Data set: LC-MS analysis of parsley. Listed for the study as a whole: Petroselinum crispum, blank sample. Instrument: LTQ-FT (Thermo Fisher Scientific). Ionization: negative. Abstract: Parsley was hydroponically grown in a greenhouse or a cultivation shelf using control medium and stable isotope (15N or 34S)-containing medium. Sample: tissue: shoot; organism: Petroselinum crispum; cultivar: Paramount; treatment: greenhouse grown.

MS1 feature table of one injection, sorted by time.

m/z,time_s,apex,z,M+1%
741.2454,1861,6.6e4,1,33
783.2556,1863,7.1e4,1,27
218.1037,1863,4.1e4,1,11
1159.3215,1863,2.5e4,1,50
593.1725,1863,2.3e4,1,29
315.0724,1866,7.5e4,1,13
711.2352,1866,7.1e4,1,30
375.1663,1866,3.8e4,-,-
881.2924,1866,2.2e4,1,49
679.2459,1866,2.0e4,1,30
501.2192,1870,1.8e4,1,27
341.0914,1877,4.5e4,1,13
507.2086,1877,4.0e4,1,20
391.1611,1877,3.4e4,1,16
337.1506,1877,2.7e4,1,16
523.2034,1879,4.7e4,1,22
279.1088,1881,4.9e4,1,13
469.1929,1881,3.2e4,1,17
643.2820,1881,2.0e4,1,36
525.2192,1884,4.4e4,1,37
951.2970,1886,6.0e4,1,43
825.3389,1888,2.9e4,1,39
363.1662,1891,8.3e4,1,14
773.3442,1891,2.0e4,1,45
693.2608,1893,5.0e4,1,32
391.1248,1893,2.3e4,1,17
533.1514,1896,8.2e4,1,19
375.0935,1896,3.2e4,-,-
407.1562,1896,2.0e4,1,22
817.2423,1896,1.9e4,1,38
487.1460,1898,2.5e4,1,27
963.2968,1898,1.9e4,1,45
741.2816,1900,1.9e4,1,34
457.1927,1902,7.4e4,1,15
411.1874,1902,5.2e4,1,15
887.3384,1902,3.2e4,1,37
451.2187,1902,2.3e4,1,21
805.2406,1902,2.1e4,1,45
951.2971,1904,5.1e4,1,48
887.3022,1907,6.3e4,1,34
402.0866,1909,2.3e4,1,19
375.0934,1911,3.5e4,1,16
659.1825,1914,3.8e4,1,25
741.2450,1914,3.3e4,1,33
597.2035,1916,2.4e4,1,24
823.3078,1921,3.0e4,1,39
873.2871,1921,2.2e4,1,42
526.1566,1926,2.3e4,1,24
449.2029,1928,4.5e4,1,20
379.1610,1932,2.0e4,1,15
895.2337,1937,6.9e4,1,39
909.2497,1937,3.8e4,1,35
749.1774,1937,2.0e4,1,37
367.1611,1949,3.3e4,1,15
395.1561,1949,2.9e4,1,16
363.1662,1949,2.1e4,1,22
441.1615,1951,2.6e4,1,20
385.1538,1951,2.3e4,1,15
409.1718,1954,3.4e4,1,20
605.2119,1954,3.0e4,-,-
529.1234,1956,3.0e4,1,17
511.1127,1956,2.2e4,1,23
563.1254,1959,3.6e4,1,28
477.1979,1961,2.4e4,-,-
406.1291,1963,3.5e4,1,13
627.1565,1966,5.7e4,1,30
570.1828,1971,3.1e4,1,24
390.1342,1971,1.9e4,1,17
507.2085,1974,5.8e4,1,23
478.2058,1974,3.5e4,-,-
461.2030,1974,2.2e4,1,22
377.1819,1974,2.2e4,1,18
815.3185,1974,2.1e4,1,38
725.2504,1979,3.4e4,1,36
521.1514,1979,1.9e4,1,23
449.1668,1981,6.0e4,1,18
526.2228,1983,2.0e4,-,-
729.2818,1986,5.9e4,1,33
564.1360,1986,2.5e4,1,25
550.1935,1986,2.5e4,-,-
609.1465,1988,5.0e4,1,32
795.3286,1988,4.7e4,1,32
345.1557,1988,2.5e4,1,14
479.2138,1988,2.3e4,1,29
839.3183,1988,2.2e4,1,37
597.2038,1988,2.2e4,1,27
405.1769,1990,6.0e4,1,19
451.1824,1990,4.2e4,1,19
343.1037,1990,2.3e4,1,22
549.1100,1990,1.8e4,1,28
809.2719,1993,2.3e4,1,36
405.1041,1997,7.0e4,1,16
707.2767,1997,6.5e4,1,35
783.2553,2002,3.1e4,1,31
325.0966,2004,2.4e4,-,-
411.1273,2007,3.3e4,1,15
469.1929,2009,4.8e4,1,19
771.3286,2012,2.8e4,1,37
405.1404,2012,2.1e4,1,17
835.2843,2014,2.4e4,1,31
925.2824,2014,2.1e4,1,47
549.1827,2019,2.5e4,1,23
903.3703,2021,5.4e4,1,36
873.3238,2021,2.0e4,1,41
903.3345,2021,1.9e4,1,43
873.8747,2021,1.8e4,2,76
479.2136,2023,4.2e4,1,19
791.3183,2023,4.0e4,1,31
479.1771,2026,8.3e4,1,19
367.1611,2026,5.3e4,1,16
413.1666,2026,4.6e4,1,16
465.1616,2026,3.1e4,1,24
501.1727,2026,2.0e4,1,21
539.1983,2028,3.1e4,1,28
784.1490,2030,3.2e4,1,29
645.2612,2032,6.9e4,1,28
377.1454,2032,4.2e4,1,18
487.1459,2039,2.7e4,1,22
616.2248,2039,2.7e4,1,28
595.2607,2041,4.4e4,1,25
535.2035,2041,2.1e4,-,-
489.2191,2044,3.1e4,1,22
881.3288,2044,2.1e4,-,-
647.2193,2044,1.8e4,-,-
649.2381,2044,1.8e4,1,28
579.1569,2048,3.2e4,1,27
909.3233,2051,6.9e4,1,41
494.1518,2051,2.3e4,1,27
621.2400,2051,2.3e4,1,26
369.1768,2053,4.8e4,1,16
855.3133,2053,3.5e4,1,40
747.2347,2056,4.6e4,1,34
345.1193,2058,7.9e4,1,15
299.1140,2058,2.5e4,1,16
315.0724,2060,8.9e4,1,12
541.2503,2060,3.9e4,1,22
591.1930,2060,2.0e4,-,-
577.1777,2063,5.9e4,-,-
521.1878,2065,5.1e4,1,22
429.1799,2068,9.0e4,1,11
771.1980,2068,5.7e4,1,37
817.2034,2068,5.6e4,1,33
475.1856,2068,4.4e4,1,16
411.1695,2068,3.4e4,1,11
481.1930,2068,2.7e4,1,22
593.1514,2068,2.1e4,1,27
879.3526,2070,3.1e4,1,36
407.1561,2070,2.1e4,-,-
481.1357,2070,1.8e4,-,-
395.1926,2074,2.8e4,1,13
653.2563,2074,2.0e4,1,28
799.3610,2074,1.9e4,1,40
379.1612,2077,6.5e4,1,16
425.1667,2077,6.4e4,1,17
829.3342,2077,6.3e4,1,32
323.1351,2077,2.2e4,1,12
689.2693,2077,1.9e4,1,41
481.2294,2079,7.9e4,1,21
207.0336,2079,2.1e4,-,-
343.1038,2079,2.0e4,-,-
837.2668,2081,3.4e4,1,38
507.2088,2081,2.9e4,1,21
487.1460,2081,2.7e4,1,29
451.1824,2081,2.3e4,1,22
665.1758,2081,2.3e4,1,22
907.3078,2083,8.5e4,1,49
657.2069,2083,6.8e4,1,28
765.2461,2083,4.4e4,1,41
383.1021,2083,3.3e4,-,-
833.2753,2083,1.8e4,1,40
977.4077,2085,2.9e4,1,46
581.6179,2085,1.9e4,-,-
503.1411,2088,7.1e4,-,-
863.3773,2088,2.2e4,1,39
414.1045,2090,2.9e4,1,21
761.2150,2090,2.7e4,1,33
927.3724,2090,2.6e4,1,50
973.3762,2090,2.6e4,1,39
829.2442,2090,2.4e4,-,-
925.3220,2090,2.0e4,-,-
526.1972,2090,1.9e4,-,-
925.3557,2092,5.0e4,1,39
781.2777,2092,2.5e4,1,38
443.1927,2094,3.9e4,1,23
581.5974,2094,2.7e4,-,-
791.2987,2094,2.7e4,1,41
941.3508,2094,2.2e4,1,46
933.2875,2094,2.0e4,1,47
477.1619,2097,8.1e4,1,20
833.2359,2097,6.9e4,1,41
889.3343,2097,5.5e4,1,46
625.1990,2097,2.7e4,-,-
627.2147,2097,2.4e4,1,31
539.1987,2099,9.7e4,1,24
1069.3053,2099,7.2e4,1,54
985.3407,2099,6.2e4,1,45
519.1360,2099,5.8e4,1,24
641.1730,2099,5.1e4,1,32
475.1463,2099,4.7e4,1,21
865.2990,2099,2.2e4,1,49
480.4594,2099,1.9e4,-,-
623.1621,2102,7.7e4,1,29
1087.3158,2102,5.0e4,1,63
581.6080,2102,2.7e4,-,-
803.2628,2102,2.5e4,1,39
650.0315,2102,2.5e4,-,-
613.9182,2102,2.0e4,-,-
391.1978,2102,1.9e4,-,-
435.1879,2104,3.4e4,1,24
929.2334,2104,2.6e4,1,41
445.1264,2104,2.5e4,1,47
847.2520,2104,2.1e4,-,-
965.3870,2106,8.0e4,1,49
721.2567,2106,5.2e4,1,29
565.2507,2106,4.7e4,1,22
1327.4745,2106,2.2e4,1,58
949.3187,2108,8.0e4,1,41
795.3321,2108,3.9e4,1,54
823.2878,2108,3.0e4,1,31
769.2785,2108,2.3e4,-,-
571.1312,2108,2.1e4,-,-
913.2596,2108,1.9e4,1,52
927.3357,2110,5.9e4,1,44
1247.3548,2110,5.3e4,1,66
851.3559,2110,4.8e4,1,36
581.5879,2110,3.5e4,-,-
526.2055,2110,3.5e4,-,-
650.0147,2110,3.2e4,-,-
451.2191,2110,2.9e4,-,-
613.9038,2110,2.5e4,-,-
775.2305,2110,2.3e4,1,36
480.4506,2110,2.3e4,-,-
552.5167,2110,2.2e4,-,-
690.6394,2110,2.2e4,-,-
1131.3994,2110,2.1e4,1,53
791.2619,2110,2.1e4,1,55
736.6815,2110,2.0e4,-,-
863.2827,2112,6.9e4,1,39
1125.3519,2112,2.3e4,1,50
395.1926,2112,2.2e4,-,-
445.1273,2112,2.0e4,-,-
783.3658,2112,2.0e4,1,64
849.3401,2112,1.9e4,1,38
847.2148,2114,6.0e4,1,35
801.2100,2114,4.0e4,1,35
939.3712,2114,3.6e4,1,41
461.1670,2114,2.4e4,-,-
731.2623,2114,2.3e4,-,-
741.3549,2116,8.0e4,1,41
761.3452,2116,2.5e4,1,29
829.3713,2116,2.2e4,1,38
871.3453,2116,1.8e4,1,41
503.1775,2119,8.3e4,1,21
797.3451,2119,8.1e4,1,38
817.3343,2119,6.6e4,1,36
867.3138,2119,3.2e4,1,36
899.3390,2119,2.4e4,-,-
417.1404,2121,9.5e4,1,18
405.1769,2121,7.2e4,1,23
663.2143,2121,5.8e4,1,27
449.2032,2121,3.6e4,1,22
735.2352,2121,3.3e4,1,33
345.1194,2121,3.1e4,1,15
391.1249,2121,2.2e4,-,-
493.2294,2121,2.1e4,1,24
577.2717,2123,9.7e4,1,23
703.2091,2123,3.3e4,1,33
505.1931,2123,2.2e4,1,33
329.0881,2125,4.2e4,1,15
725.2144,2127,3.6e4,-,-
295.1401,2127,2.9e4,1,13
527.2350,2127,2.4e4,1,23
585.1464,2132,8.6e4,1,24
745.2192,2132,2.8e4,1,32
581.2455,2132,2.6e4,1,26
609.2041,2132,2.4e4,1,26
645.2406,2134,2.9e4,1,30
1133.3044,2134,2.9e4,1,56
979.2932,2134,2.2e4,1,42
763.3025,2136,4.8e4,1,31
509.2245,2136,4.4e4,1,23
533.2455,2136,2.7e4,1,27
377.1456,2136,2.3e4,1,19
909.2302,2138,4.9e4,1,40
641.1730,2138,4.1e4,1,28
593.2091,2138,2.3e4,1,25
341.0882,2138,2.2e4,1,21
677.2303,2138,1.9e4,1,32
881.3293,2140,2.1e4,1,42
519.2121,2142,7.3e4,1,24
473.2064,2142,6.7e4,1,19
455.1959,2142,3.1e4,1,19
797.3483,2142,2.7e4,1,43
526.2188,2142,2.7e4,-,-
581.6098,2142,2.6e4,-,-
585.1830,2142,2.0e4,-,-
891.3167,2144,9.1e4,1,43
417.0958,2144,4.0e4,1,42
711.3449,2144,3.1e4,1,30
736.7054,2144,2.2e4,-,-
690.6622,2144,2.1e4,-,-
1253.3285,2147,7.2e4,1,51
805.3138,2147,4.5e4,1,41
581.6210,2147,3.2e4,-,-
526.2296,2147,3.2e4,-,-
759.1996,2147,3.1e4,1,40
613.9252,2147,2.5e4,-,-
967.4299,2147,2.2e4,-,-
937.3557,2147,2.0e4,-,-
843.3136,2147,2.0e4,-,-
1381.2875,2147,1.9e4,-,-
552.5395,2147,1.9e4,-,-
857.1971,2147,1.8e4,-,-
417.1117,2149,3.8e4,-,-
650.0477,2149,2.9e4,-,-
417.0910,2149,2.6e4,1,24
613.9358,2149,2.3e4,-,-
480.4709,2149,2.3e4,-,-
647.2771,2151,6.9e4,1,40
581.6015,2151,2.6e4,-,-
913.3198,2151,2.3e4,1,48
650.0227,2151,2.2e4,-,-
981.3095,2151,1.9e4,1,32
665.2304,2153,3.3e4,1,41
941.3147,2153,2.0e4,1,51
935.2668,2156,9.3e4,1,43
817.2406,2156,3.1e4,1,40
735.2721,2156,2.8e4,1,38
526.2082,2156,2.3e4,-,-
725.2511,2156,2.3e4,1,29
817.2044,2156,1.9e4,-,-
935.2302,2158,6.9e4,1,45
853.2982,2158,4.4e4,1,46
481.1931,2158,2.9e4,-,-
526.2241,2158,2.6e4,-,-
719.2405,2158,2.4e4,1,33
883.2145,2158,2.3e4,1,42
581.6317,2160,2.9e4,-,-
526.2395,2160,2.5e4,-,-
435.1877,2160,2.3e4,-,-
650.0540,2160,2.3e4,-,-
613.9421,2160,2.2e4,-,-
736.7186,2160,2.1e4,-,-
480.4788,2160,2.0e4,-,-
761.2150,2160,2.0e4,1,40
690.6754,2160,1.9e4,-,-
517.1566,2162,7.2e4,1,20
979.2568,2162,6.5e4,1,44
1013.2772,2162,6.4e4,1,49
923.3037,2162,5.7e4,1,39
957.3079,2162,4.5e4,1,43
650.0394,2162,3.1e4,-,-
509.2246,2162,1.9e4,1,25
561.1463,2164,9.1e4,1,26
883.2508,2164,3.3e4,-,-
539.1984,2167,9.3e4,1,24
875.2455,2167,3.4e4,1,42
655.1517,2167,3.4e4,1,26
517.1202,2169,4.8e4,-,-
579.1935,2169,2.7e4,1,29
473.1304,2169,2.7e4,1,23
465.1406,2169,2.6e4,1,27
511.1462,2171,4.1e4,1,23
477.1617,2171,2.2e4,1,26
431.1562,2171,1.9e4,1,19
661.1984,2175,2.7e4,1,35
847.2142,2177,1.8e4,1,30
461.1667,2179,6.4e4,1,20
437.2032,2179,3.4e4,1,15
711.1410,2179,2.3e4,1,29
409.1719,2179,2.2e4,-,-
657.2973,2179,2.1e4,1,36
527.2350,2179,2.1e4,-,-
285.0619,2181,8.4e4,1,12
837.3028,2183,5.1e4,1,44
377.1455,2183,2.6e4,1,20
526.2356,2183,1.9e4,-,-
650.0549,2183,1.9e4,-,-
709.2922,2183,1.8e4,1,33
497.1879,2185,2.7e4,1,21
799.3241,2185,2.2e4,1,46
885.3601,2187,4.7e4,1,40
811.3239,2187,2.4e4,1,45
671.2769,2187,2.3e4,1,37
587.2560,2190,8.1e4,1,24
751.3603,2190,3.7e4,1,31
771.3288,2190,3.5e4,1,35
621.2978,2190,3.3e4,1,28
777.3392,2192,4.5e4,1,29
525.2194,2192,3.7e4,-,-
461.1092,2192,3.6e4,1,28
477.1981,2194,3.3e4,1,18
479.1199,2194,3.0e4,1,30
529.2508,2197,2.7e4,1,25
393.1769,2197,2.3e4,1,20
901.3555,2197,2.3e4,1,47
487.1461,2198,4.9e4,1,27
341.0882,2198,2.4e4,1,22
903.2771,2198,2.0e4,1,50
561.2193,2200,2.6e4,1,34
